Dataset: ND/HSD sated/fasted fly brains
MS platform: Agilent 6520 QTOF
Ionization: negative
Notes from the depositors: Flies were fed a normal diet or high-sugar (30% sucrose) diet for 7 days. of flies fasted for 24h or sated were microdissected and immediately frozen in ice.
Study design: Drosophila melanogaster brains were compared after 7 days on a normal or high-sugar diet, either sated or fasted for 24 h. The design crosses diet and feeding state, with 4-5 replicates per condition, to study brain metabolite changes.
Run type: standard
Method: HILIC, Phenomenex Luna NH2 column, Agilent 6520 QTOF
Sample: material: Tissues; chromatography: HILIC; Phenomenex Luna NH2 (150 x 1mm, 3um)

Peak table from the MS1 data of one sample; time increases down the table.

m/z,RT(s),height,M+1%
293.891,859,9.7e2,-
283.263,860,1.3e3,-
177.039,862,9.7e2,-
186.973,864,1.1e3,-
192.953,865,9.0e2,-
233.046,865,6.6e2,-
176.931,865,6.2e2,-
312.894,865,5.2e2,-
174.059,866,7.8e2,-
186.971,866,7.3e2,-
152.933,866,6.4e2,-
208.071,867,9.3e2,-
248.871,867,8.2e2,-
209.069,867,5.4e2,-
285.098,869,9.8e2,-
194.901,869,5.3e2,-
214.919,870,9.8e2,-
165.026,870,6.0e2,-
211.917,871,5.3e2,-
199.172,872,6.7e2,-
270.930,873,1.4e3,-
190.898,873,5.1e2,-
171.138,874,1.2e3,-
248.872,875,6.1e2,-
285.101,876,8.6e2,-
311.901,876,6.7e2,-
691.976,877,1.3e3,-
253.019,877,9.4e2,-
294.888,878,9.4e2,-
287.912,879,8.7e2,-
134.969,879,6.2e2,-
272.878,880,5.6e2,-
230.913,881,5.4e2,-
983.995,882,8.3e2,-
212.912,883,9.8e2,-
220.886,883,8.7e2,-
294.893,883,8.4e2,-
268.899,883,5.6e2,-
120.040,883,5.2e2,-
388.813,884,6.4e2,-
354.856,884,6.2e2,-
214.918,885,1.3e3,-
270.930,885,1.2e3,-
283.265,886,1.1e3,-
227.202,886,5.7e2,-
196.995,886,5.3e2,-
372.870,886,5.3e2,-
192.071,887,6.4e2,-
430.836,887,6.0e2,-
165.027,889,5.1e2,-
285.097,890,8.6e2,-
958.977,890,5.0e2,-
174.061,891,7.6e2,-
330.899,891,6.7e2,-
156.989,892,1.4e3,-
135.968,892,7.0e2,-
285.047,892,6.6e2,-
116.998,892,5.2e2,-
371.867,892,5.1e2,-
235.181,893,8.3e2,-
236.860,893,6.0e2,-
129.092,893,5.5e2,-
138.938,894,1.2e3,-
60.994,894,5.5e2,-
176.981,895,1.2e3,-
294.888,895,9.9e2,-
196.907,895,7.6e2,-
983.991,895,6.3e2,-
272.883,896,6.5e2,-
442.861,896,6.3e2,-
209.068,896,5.6e2,-
212.913,897,7.2e2,-
339.035,897,5.6e2,-
308.839,897,5.5e2,-
325.018,899,1.1e3,-
194.902,899,1.0e3,-
287.910,899,8.4e2,-
311.900,900,8.0e2,-
193.052,901,1.0e3,-
199.169,901,7.0e2,-
137.936,902,8.3e2,-
984.004,903,7.7e2,-
208.069,903,7.5e2,-
285.049,903,6.6e2,-
135.970,903,6.2e2,-
807.992,903,6.2e2,-
230.859,903,5.4e2,-
230.912,904,7.6e2,-
312.898,904,7.1e2,-
192.070,904,5.2e2,-
192.955,905,1.1e3,-
248.039,905,5.4e2,-
194.939,906,1.2e3,-
285.095,906,1.2e3,-
311.904,906,5.9e2,-
196.994,907,6.0e2,-
287.914,910,7.6e2,-
327.014,911,7.4e2,-
152.935,911,7.1e2,-
997.008,911,5.1e2,-
249.030,913,1.3e3,-
196.904,913,1.2e3,-
134.971,913,5.6e2,-
274.880,914,1.3e3,-
212.913,914,9.3e2,-
285.099,914,8.8e2,-
190.900,914,7.5e2,-
248.871,915,1.1e3,-
983.998,915,7.7e2,-
412.827,918,5.8e2,-
208.070,920,8.6e2,-
236.863,920,5.8e2,-
155.060,921,5.1e2,-
354.852,922,8.0e2,-
272.881,922,6.8e2,-
192.951,923,6.3e2,-
807.990,923,5.3e2,-
1062.014,924,5.9e2,-
150.940,925,9.1e2,-
256.236,925,5.2e2,-
354.858,927,6.3e2,-
188.902,928,1.2e3,-
194.937,928,9.3e2,-
196.992,928,6.9e2,-
192.955,929,9.0e2,-
230.916,929,5.5e2,-
196.903,930,1.1e3,-
121.027,931,8.0e2,-
353.858,932,5.9e2,-
230.857,932,5.5e2,-
138.940,934,1.2e3,-
312.897,934,7.5e2,-
605.992,934,5.6e2,-
248.872,935,7.7e2,-
285.046,935,7.2e2,-
209.068,935,5.1e2,-
176.983,936,7.8e2,-
412.821,936,7.0e2,-
196.996,936,5.9e2,-
396.864,936,5.5e2,-
257.925,936,5.3e2,-
194.904,938,1.4e3,-
220.888,938,8.0e2,-
442.866,938,6.8e2,-
235.182,939,7.1e2,-
212.911,940,9.3e2,-
312.901,941,7.5e2,-
412.825,941,5.3e2,-
272.880,942,5.8e2,-
430.834,943,8.1e2,-
177.041,943,7.5e2,-
365.887,943,6.8e2,-
134.934,943,6.4e2,-
372.866,943,5.4e2,-
72.969,943,5.3e2,-
350.109,943,5.3e2,-
354.852,944,8.9e2,-
311.900,944,8.9e2,-
270.932,944,6.5e2,-
116.926,946,6.2e2,-
881.023,946,5.2e2,-
208.068,947,8.9e2,-
490.795,947,5.5e2,-
339.034,949,1.0e3,-
193.053,950,6.8e2,-
192.068,950,5.7e2,-
150.937,951,1.4e3,-
422.112,951,7.7e2,-
248.869,951,6.4e2,-
346.877,951,6.0e2,-
195.049,952,9.3e2,-
120.037,952,7.6e2,-
793.995,952,5.4e2,-
152.035,952,5.1e2,-
346.064,953,7.6e2,-
757.028,953,5.6e2,-
248.041,953,5.6e2,-
1030.012,954,1.3e3,-
272.953,954,1.0e3,-
285.099,954,8.2e2,-
541.266,954,7.2e2,-
312.984,954,5.6e2,-
261.056,954,5.0e2,-
994.159,955,8.0e2,-
177.038,956,8.7e2,-
186.973,956,7.4e2,-
431.176,956,7.4e2,-
135.030,956,5.6e2,-
778.017,956,5.4e2,-
341.027,956,5.2e2,-
426.021,957,1.0e3,-
235.180,957,8.1e2,-
328.040,957,7.3e2,-
698.075,957,6.4e2,-
388.135,958,8.1e2,-
601.083,958,6.8e2,-
563.038,959,1.4e3,-
543.060,959,1.3e3,-
274.050,959,1.0e3,-
993.662,959,8.4e2,-
581.007,959,6.3e2,-
317.096,959,5.7e2,-
212.916,959,5.6e2,-
576.031,960,1.2e3,-
983.994,960,9.2e2,-
1031.976,961,5.6e2,-
195.041,962,7.2e2,-
177.036,962,5.7e2,-
116.927,962,5.3e2,-
423.098,962,5.2e2,-
345.088,963,9.2e2,-
250.979,963,6.4e2,-
192.954,963,5.7e2,-
327.015,964,7.8e2,-
290.907,964,5.1e2,-
263.042,965,5.1e2,-
272.880,966,7.4e2,-
807.990,966,5.9e2,-
165.025,967,9.5e2,-
227.201,967,6.0e2,-
261.054,967,5.2e2,-
339.035,968,8.4e2,-
212.912,969,1.1e3,-
235.183,969,8.5e2,-
156.984,969,7.1e2,-
984.006,969,7.0e2,-
337.898,970,5.8e2,-
199.168,970,5.6e2,-
230.860,970,5.2e2,-
346.881,972,7.5e2,-
490.803,972,6.4e2,-
335.902,972,5.8e2,-
257.925,972,5.4e2,-
274.054,973,6.1e2,-
177.039,974,7.1e2,-
196.993,974,6.9e2,-
188.901,977,1.0e3,-
115.076,977,7.3e2,-
171.137,978,7.9e2,-
208.068,978,6.8e2,-
192.069,979,6.2e2,-
193.051,979,6.0e2,-
335.896,979,5.4e2,-
248.039,980,5.6e2,-
285.047,981,9.7e2,-
174.059,981,9.3e2,-
186.970,981,7.3e2,-
327.014,981,7.2e2,-
129.093,981,6.4e2,-
119.974,981,5.3e2,-
312.899,982,1.3e3,-
371.867,982,8.8e2,-
968.001,982,8.8e2,-
285.097,982,7.0e2,-
270.928,982,7.0e2,-
116.998,982,5.4e2,-
311.899,985,1.1e3,-
165.030,985,7.6e2,-
192.952,987,5.6e2,-
490.799,988,7.3e2,-
233.060,988,5.9e2,-
396.864,989,8.6e2,-
371.863,989,8.3e2,-
195.042,989,6.4e2,-
327.018,989,5.4e2,-
171.138,991,1.2e3,-
120.038,991,6.6e2,-
177.041,991,6.4e2,-
152.930,992,1.3e3,-
72.971,993,7.5e2,-
236.859,993,7.3e2,-
155.060,993,6.6e2,-
235.920,993,6.2e2,-
335.898,993,6.1e2,-
173.076,994,9.4e2,-
474.839,994,5.1e2,-
371.868,995,1.0e3,-
339.032,996,7.3e2,-
60.994,996,6.9e2,-
312.989,996,5.4e2,-
177.036,998,5.9e2,-
335.905,999,7.1e2,-
272.882,999,6.7e2,-
199.171,999,6.2e2,-
116.927,999,5.8e2,-
174.059,1000,8.0e2,-
156.984,1000,7.5e2,-
327.013,1000,6.8e2,-
211.927,1001,7.0e2,-
129.092,1001,5.8e2,-
396.861,1002,1.1e3,-
337.900,1002,6.0e2,-
348.870,1002,5.8e2,-
432.833,1002,5.3e2,-
605.997,1003,6.2e2,-
94.981,1004,9.1e2,-
290.905,1004,5.8e2,-
346.879,1005,6.0e2,-
249.027,1006,1.3e3,-
171.140,1007,7.7e2,-
115.076,1007,6.5e2,-
313.930,1008,6.3e2,-
116.960,1009,1.2e3,-
283.266,1010,1.1e3,-
235.181,1010,7.9e2,-
391.909,1010,5.6e2,-
212.912,1011,8.9e2,-
193.053,1011,6.2e2,-
706.995,1012,6.4e2,-
208.071,1013,7.7e2,-
165.023,1014,7.0e2,-
176.045,1015,1.4e3,-
194.938,1015,7.6e2,-
248.870,1016,7.8e2,-
233.062,1016,7.0e2,-
220.885,1016,5.8e2,-
807.985,1017,6.1e2,-
116.963,1018,9.8e2,-
337.897,1018,8.9e2,-
353.860,1018,6.8e2,-
312.986,1018,6.4e2,-
186.973,1019,9.6e2,-
367.882,1019,5.2e2,-
285.099,1020,8.0e2,-
285.047,1020,5.8e2,-
236.861,1020,5.5e2,-
283.264,1022,1.2e3,-
422.107,1022,6.6e2,-
402.994,1022,5.7e2,-
263.038,1023,6.0e2,-
249.029,1024,1.4e3,-
295.891,1024,6.5e2,-
212.913,1026,8.7e2,-
115.077,1026,6.8e2,-
227.202,1026,5.3e2,-
276.876,1026,5.1e2,-
270.885,1027,1.2e3,-
208.068,1028,7.2e2,-
137.937,1029,1.0e3,-
365.887,1029,9.0e2,-
235.923,1029,5.1e2,-
195.045,1030,8.4e2,-
253.022,1030,7.5e2,-
550.770,1030,7.1e2,-
662.101,1030,5.7e2,-
348.873,1030,5.7e2,-
171.139,1031,9.9e2,-
193.054,1031,6.2e2,-
313.919,1032,6.2e2,-
367.883,1032,5.9e2,-
1031.985,1033,5.0e2,-
283.267,1034,1.1e3,-
174.055,1034,6.3e2,-
257.926,1034,5.5e2,-
199.170,1035,7.1e2,-
194.937,1036,8.6e2,-
233.060,1036,7.2e2,-
194.905,1037,1.4e3,-
270.882,1037,1.3e3,-
196.996,1037,6.2e2,-
997.016,1037,5.1e2,-
177.040,1038,8.1e2,-
550.769,1038,7.5e2,-
250.980,1038,5.0e2,-
171.138,1039,1.1e3,-
335.899,1039,8.5e2,-
193.050,1039,5.9e2,-
402.997,1039,5.4e2,-
176.047,1040,1.2e3,-
365.886,1040,9.3e2,-
272.880,1040,7.3e2,-
398.864,1041,5.6e2,-
120.040,1041,5.5e2,-
348.874,1042,6.0e2,-
312.982,1042,5.7e2,-
137.937,1043,1.2e3,-
339.035,1043,9.3e2,-
276.878,1043,6.7e2,-
270.888,1044,1.2e3,-
165.022,1044,8.3e2,-
257.922,1045,7.7e2,-
881.026,1045,5.6e2,-
367.885,1045,5.3e2,-
143.108,1046,1.0e3,-
233.064,1046,8.6e2,-
432.832,1046,8.1e2,-
395.865,1046,5.6e2,-
346.878,1048,1.0e3,-
272.884,1048,9.2e2,-
155.060,1048,6.7e2,-
173.076,1049,1.1e3,-
196.993,1049,5.8e2,-
193.055,1049,5.0e2,-
253.020,1050,8.7e2,-
327.016,1051,8.4e2,-
235.179,1051,7.2e2,-
353.860,1052,8.7e2,-
212.916,1052,7.7e2,-
413.832,1052,7.6e2,-
285.046,1052,6.3e2,-
